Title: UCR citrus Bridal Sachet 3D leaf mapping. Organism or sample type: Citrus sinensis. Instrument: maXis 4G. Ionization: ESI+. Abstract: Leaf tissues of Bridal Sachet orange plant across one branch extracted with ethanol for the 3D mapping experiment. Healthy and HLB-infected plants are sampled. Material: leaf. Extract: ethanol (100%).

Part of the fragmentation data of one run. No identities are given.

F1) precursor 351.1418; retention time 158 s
strong (>30%): 247.130 351.146
medium (5-30%): 109.019 111.077 121.038 126.997 159.110 171.027 177.052 228.051 240.049 245.045 265.142 349.200

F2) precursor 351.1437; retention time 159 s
strong (>30%): 247.130 351.141
medium (5-30%): 126.999 148.084 175.051 191.064 248.132 265.146 271.062 272.073 332.057 332.098 333.059
weak (<5%): 124.987

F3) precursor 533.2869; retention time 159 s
strong (>30%): 517.326 533.286
medium (5-30%): 89.055 133.084 160.077 177.110 191.124 193.170 207.059 376.133 435.236 479.124 518.323 531.238

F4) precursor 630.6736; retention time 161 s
strong (>30%): 303.087 465.136
medium (5-30%): 129.053 147.066 153.018 177.054 195.029 301.075 304.091 325.068 449.102 449.149 466.147 627.369

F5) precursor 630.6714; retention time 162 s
strong (>30%): 303.090
medium (5-30%): 129.054 153.016 301.076 304.089 331.103 395.061 449.151 450.146 465.141 466.139 476.118 627.357 628.358

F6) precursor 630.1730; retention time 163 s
strong (>30%): 303.089
medium (5-30%): 85.023 129.052 147.062 153.014 177.055 304.091 331.095 449.143 465.146 476.121 611.198 627.356 628.373

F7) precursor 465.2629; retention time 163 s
strong (>30%): 465.262
medium (5-30%): 153.018 160.076 177.054 301.074 303.086 420.196
weak (<5%): 133.062 166.019 187.039 189.030 249.073 304.090 417.127

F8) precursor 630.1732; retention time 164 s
strong (>30%): 303.087
medium (5-30%): 85.024 129.054 147.063 153.017 177.052 301.073 304.092 331.100 345.099 449.150 465.144 627.354 630.177

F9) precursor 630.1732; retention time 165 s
strong (>30%): 303.088
medium (5-30%): 85.024 147.061 153.015 177.055 301.068 304.090 331.103 345.100 449.145 465.142 476.116 627.358 630.173

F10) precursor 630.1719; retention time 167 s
strong (>30%): 303.087
medium (5-30%): 85.024 129.054 147.063 153.019 177.053 304.093 431.134 449.148 465.141 476.117 611.197 627.360 630.168

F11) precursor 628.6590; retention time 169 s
strong (>30%): 151.111 191.188 207.067 221.189 286.037 301.075 303.086 304.087 305.245 323.058 331.094 342.273 463.135 609.184

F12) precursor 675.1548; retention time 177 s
strong (>30%): 329.083 347.082 349.130 675.159
medium (5-30%): 103.033 201.052 255.055 311.143 330.088 350.133 353.032 369.048 518.211 673.308
